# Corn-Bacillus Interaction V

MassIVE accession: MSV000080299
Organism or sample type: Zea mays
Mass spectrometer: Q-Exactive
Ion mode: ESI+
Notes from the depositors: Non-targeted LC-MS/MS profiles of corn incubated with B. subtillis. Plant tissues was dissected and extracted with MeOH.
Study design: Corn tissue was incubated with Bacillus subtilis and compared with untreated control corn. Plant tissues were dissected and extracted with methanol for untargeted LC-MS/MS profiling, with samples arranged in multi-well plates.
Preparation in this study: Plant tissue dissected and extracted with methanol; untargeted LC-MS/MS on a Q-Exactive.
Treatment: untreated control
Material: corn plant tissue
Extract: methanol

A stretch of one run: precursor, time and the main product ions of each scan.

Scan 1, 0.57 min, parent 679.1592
m/z Height
373.0644 100
405.0906 86
374.0680 20
406.0944 19
297.0603 4

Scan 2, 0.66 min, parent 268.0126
m/z Height
263.0073 100
130.9819 78
244.9969 76
173.0123 70
219.0179 60
186.9915 44
201.0071 40
155.0017 36
116.9663 28
205.1056 26
196.9925 25
204.1020 24
205.0020 23
147.0442 19
250.9663 18
237.0284 16
182.9965 15
264.0105 13
148.0475 12
175.0282 12
158.9967 12
168.9832 11
191.0229 10
123.0440 10
226.9874 9
224.9876 9
246.0003 9
88.9911 7
140.9858 7
226.0597 6
80.9453 6
248.9924 6
136.0622 6
129.9874 6
157.0178 6
161.0122 5

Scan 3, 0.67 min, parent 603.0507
m/z Height
263.0072 100
244.9968 69
219.0178 66
201.0070 47
415.0184 42
173.0122 14
186.9915 12
237.0280 11
175.0279 11
264.0108 9
371.0283 9
416.0217 9
155.0016 8
226.9860 8
205.0019 6
182.9962 6
433.0292 6
245.9997 6
157.0172 5
220.0213 5
397.0085 5
281.0179 4
327.0386 4
202.0104 3
401.0026 3
357.0132 3
88.9910 3

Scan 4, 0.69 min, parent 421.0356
m/z Height
233.0037 100
207.0246 44
379.1436 23
251.0147 23
189.0138 21
139.0027 18
320.0694 16
179.0322 11
218.9884 11
153.0182 11
127.0339 10
302.9794 8
234.0108 7
125.0180 7
389.0185 7
259.0240 6
373.0046 5
85.0292 5
371.0069 5
157.0153 5
111.0086 4

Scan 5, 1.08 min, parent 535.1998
m/z Height
188.0707 100
205.0973 27
146.0601 20
189.0744 13
196.0432 7
177.0329 6
198.0415 5
197.0487 4
206.1035 4
179.0315 4
144.0825 3
188.0473 3

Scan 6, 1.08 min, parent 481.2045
m/z Height
319.1512 100
277.1292 56
302.1235 26
481.2043 26
320.1538 18
303.1326 9
278.1367 8
259.1227 7
391.0379 4
319.1158 4
140.0697 4
277.1017 3

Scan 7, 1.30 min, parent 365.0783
m/z Height
185.0422 100
136.0631 18
90.9773 10
203.0351 9
323.0644 7
203.0544 7
169.0876 5
296.8481 5
317.2839 5
159.0267 5
205.0476 5
131.0478 5
260.2751 4
76.9306 4

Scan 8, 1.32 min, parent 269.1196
m/z Height
204.1021 100
147.0441 50
205.1055 36
206.1079 31
148.0475 18
149.0496 9
207.1102 4

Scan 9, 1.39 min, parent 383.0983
m/z Height
323.0873 100
185.0422 58
383.0967 58
221.0423 28
338.0867 23
324.0907 20
138.0550 11
261.0872 5
351.0827 5
186.0453 5
295.0928 4
339.0902 4
279.0987 3
222.0454 3

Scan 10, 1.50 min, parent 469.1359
m/z Height
347.0953 100
469.1315 63
138.0550 38
166.0497 21
348.0981 17
140.0688 10
259.0834 5
139.0594 5
110.0612 5

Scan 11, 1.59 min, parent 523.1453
m/z Height
523.1423 100
280.0788 30
205.0495 8
267.0868 5
266.0662 5
248.0557 5
164.0356 4
158.0804 3
105.0952 2

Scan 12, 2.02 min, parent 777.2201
m/z Height
194.0449 100
224.0555 93
166.0500 89
196.0605 59
212.0554 36
242.0659 21
225.0594 13
181.0369 12
195.0484 11
167.0535 8
197.0639 6
153.0545 5
137.0472 5
123.0441 4
110.0601 4
138.0552 4
213.0590 4

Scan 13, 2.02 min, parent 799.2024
m/z Height
426.1009 100
185.0422 78
231.0477 47
427.1043 21
203.0527 17
396.0904 15
191.0553 13
186.0459 5
495.0852 4
232.0514 4
409.0988 3
218.0429 3

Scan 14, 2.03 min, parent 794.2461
m/z Height
224.0555 100
196.0605 61
242.0659 55
194.0449 19
166.0500 18
225.0593 13
212.0554 12
181.0370 11
243.0691 6
197.0639 6
153.0545 4
85.0285 3

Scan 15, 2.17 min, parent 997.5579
m/z Height
493.2812 100
494.2847 31
265.0857 15
505.2815 8
155.1181 8
229.2026 6
251.0704 5
464.2536 5
98.0964 4
450.2386 4
506.2845 4
266.0894 3
214.1914 3
476.2560 3

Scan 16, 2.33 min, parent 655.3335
m/z Height
655.3260 100
265.0861 62
363.1424 61
232.0749 23
204.1047 20
266.0926 18
195.0045 14
317.1609 10
121.0296 9
119.0503 9
612.2982 9
147.0457 9
155.1196 8
197.0830 8
619.3229 7
484.1999 7
177.0558 7
151.0409 7
535.3027 7
493.2878 7
462.2395 7
238.0485 7
419.2022 6
153.1037 6
536.3063 6
193.0893 6
166.0517 5
517.2881 5
109.0297 5
198.1623 5
100.0769 5
502.2291 5
205.1086 5
161.0625 5
86.0970 4
95.0113 4

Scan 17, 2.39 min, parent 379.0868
m/z Height
169.0472 100
113.0209 61
141.0522 57
97.0261 56
157.0472 53
95.0104 52
96.0183 47
127.0366 44
125.0210 37
379.0882 24
83.0105 23
139.0366 14
128.0449 10
216.0268 10
155.0314 9
185.0421 9
111.0417 9
170.0505 8
186.0500 8
107.0104 8
218.0415 8
114.0294 8
151.0365 8
110.0340 6
156.0394 6
111.0053 6
158.0544 6
200.0321 5
79.0156 5
201.0371 5
168.0393 5
112.0131 5
190.0450 5
203.0524 4
123.0420 4
142.0555 4

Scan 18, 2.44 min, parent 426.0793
m/z Height
395.0616 100
265.1415 26
396.0727 20
143.0122 16
177.0568 16
85.0292 16
143.1082 16
127.0400 15
173.0233 14
263.1274 11
185.0229 9
265.1088 9
109.0295 7
397.0656 7
157.0280 6
232.0038 6
128.9961 6
147.0446 5
140.9962 5
185.0433 5
105.0193 5
232.9311 5
144.0200 5
145.0508 4
113.0006 4
97.1022 4
266.9839 4
111.0449 4
263.0961 4
370.2503 4
174.0302 4
93.0706 4
337.9049 4
113.0239 4
81.0702 3
219.0216 3

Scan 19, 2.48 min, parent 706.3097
m/z Height
140.0683 100
375.1443 30
403.1393 14
376.1489 9
127.0391 9
233.0847 8
209.0807 8
177.0571 6
357.1404 6
263.0957 6
385.1368 5
155.0728 5
141.0731 4
327.1278 4
343.1237 4
404.1483 4
167.0722 4
355.1227 4
210.0914 4

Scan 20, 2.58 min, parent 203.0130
m/z Height
150.0313 100
141.0259 57
139.9822 29
127.0285 16
147.0441 11
190.0498 10
84.9598 8
162.0076 6
198.0070 6
159.0389 6
118.0246 5
116.9674 5
132.0221 4
91.0552 3

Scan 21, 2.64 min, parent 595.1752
m/z Height
287.1021 100
287.0548 70
121.0287 37
151.0390 32
166.0504 29
535.1679 20
288.1102 17
85.0293 16
256.0875 15
288.0620 14
127.0402 7
109.0292 7
205.0489 7
259.1086 6
140.0696 6
167.0718 5
145.0629 5
166.0398 5
139.0405 4
441.4337 4
127.0987 4
120.9386 4
263.0900 4

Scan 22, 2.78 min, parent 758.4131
m/z Height
344.1818 100
227.1028 64
217.1337 44
184.0732 43
199.1079 41
588.3047 31
229.1189 20
345.1846 20
589.3061 16
245.1329 12
228.1093 9
268.1708 8
326.1751 7
120.0817 6
183.1152 4
171.1141 4
169.0990 4
200.1135 4
218.1399 4
299.0661 3
387.2428 3

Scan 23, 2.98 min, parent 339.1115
m/z Height
177.0547 100
145.0303 22
127.0391 15
178.0604 12
99.0452 10
86.0973 10
109.0297 8
167.1087 8
80.9485 6
191.1097 4
137.0607 4
209.1198 4
81.0342 3

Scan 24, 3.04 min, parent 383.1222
m/z Height
351.0951 100
319.0674 25
352.1047 19
320.0783 9
117.0557 9
351.0555 5
102.0919 5
353.1064 4
86.0974 3

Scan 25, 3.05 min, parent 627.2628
m/z Height
627.2614 100
273.1700 12
140.0695 6
127.0400 5
121.0291 5
161.0612 5
345.1944 5
284.7826 4
191.2242 3
487.2287 3
391.7320 3
369.0523 3
301.2244 3

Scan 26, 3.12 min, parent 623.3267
m/z Height
461.2724 100
623.3252 88
389.2511 68
551.3039 28
462.2752 23
390.2544 16
552.3069 9

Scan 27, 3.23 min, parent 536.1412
m/z Height
166.0500 100
151.0392 82
169.0500 15
149.0236 14
167.0550 11
194.0476 11
295.0865 8
81.0344 7
127.0403 7
125.0612 6
447.3558 6
89.0605 5
299.0647 5
123.0450 4
313.0947 4
109.0293 3

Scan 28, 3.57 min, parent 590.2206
m/z Height
528.2015 100
529.2053 44
364.1549 32
147.0460 24
332.1344 24
137.0617 22
89.0605 15
365.1643 14
307.0976 10
275.0739 6
349.1339 6
228.1048 5
91.9259 5
530.2166 4
162.0691 4

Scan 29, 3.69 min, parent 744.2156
m/z Height
166.0500 100
147.0441 94
181.0495 23
148.0474 9
167.0537 7
119.0497 6
195.0549 5
194.0474 5
122.0614 5
110.0613 5
95.0502 5
123.0455 4
138.0567 4
85.0294 4
182.0554 3

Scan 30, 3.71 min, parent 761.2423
m/z Height
147.0442 100
166.0500 89
184.0733 35
181.0497 23
383.1490 13
185.0771 11
167.0557 10
148.0492 9
194.0480 9
120.9676 7
195.0550 6
164.0099 4
95.0497 3
123.0452 3

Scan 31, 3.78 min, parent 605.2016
m/z Height
232.0708 100
605.1988 99
395.1177 20
231.0671 18
217.0505 17
233.0775 14
89.0605 7
147.0463 7
278.1941 6
149.0620 6
207.1549 4
162.0235 4
91.9297 3
86.9258 3

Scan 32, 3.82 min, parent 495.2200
m/z Height
333.1674 100
334.1768 25
140.0693 3
335.1794 3
335.2256 3

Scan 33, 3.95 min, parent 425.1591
m/z Height
101.0599 100
131.0495 72
177.0549 65
163.0758 38
90.9777 35
425.1653 33
232.9322 30
161.0621 29
145.0300 28
250.9426 25
220.9384 25
288.9262 23
140.1454 9
123.1183 8
81.0709 7
214.9202 7
184.0748 7
202.1091 7
419.9841 6
164.0814 6
107.0502 6
91.9248 6
145.0197 5

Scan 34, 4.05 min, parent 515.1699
m/z Height
131.0493 100
163.0757 39
161.0600 37
147.0440 15
185.0575 13
132.0527 12
103.0545 11
351.1270 9
133.0666 9
105.0710 8
107.0502 3
164.0806 3
162.0644 3

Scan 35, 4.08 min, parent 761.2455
m/z Height
147.0443 100
371.1134 23
184.0736 22
148.0496 11
181.0500 9
207.0655 8
119.0506 7
372.1233 5
209.0840 4
621.5012 4
164.0100 4
191.0715 4

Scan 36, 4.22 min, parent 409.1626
m/z Height
409.1626 100
363.1151 12
337.2040 12
319.1994 8
379.0939 6
86.0972 4
80.9486 4
95.0865 2
322.3118 2
185.0442 2
145.1221 2
393.3866 2
147.0455 2
119.0522 2

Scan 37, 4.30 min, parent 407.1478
m/z Height
215.0682 100
184.0497 42
185.0570 23
216.0715 11
90.9773 3

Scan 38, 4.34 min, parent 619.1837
m/z Height
573.1503 100
555.1396 45
574.1544 36
575.1507 17
556.1460 10
147.0460 8
386.9593 8
537.1415 7
404.9688 7
493.2047 7
89.0606 6
557.1505 6
133.0874 6
573.0645 5

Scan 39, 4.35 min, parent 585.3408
m/z Height
216.1236 100
123.1183 26
585.3419 25
159.0656 24
371.2256 16
147.0459 13
217.1292 13
81.0709 13
202.1106 12
544.1583 11
102.0923 6
115.0403 6
324.2203 5
545.1548 4
140.0695 4
84.0812 4
99.0447 4
242.1422 3
89.0606 3
124.1216 3

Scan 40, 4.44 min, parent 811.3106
m/z Height
425.1364 100
147.0442 33
426.1399 30
427.1442 5
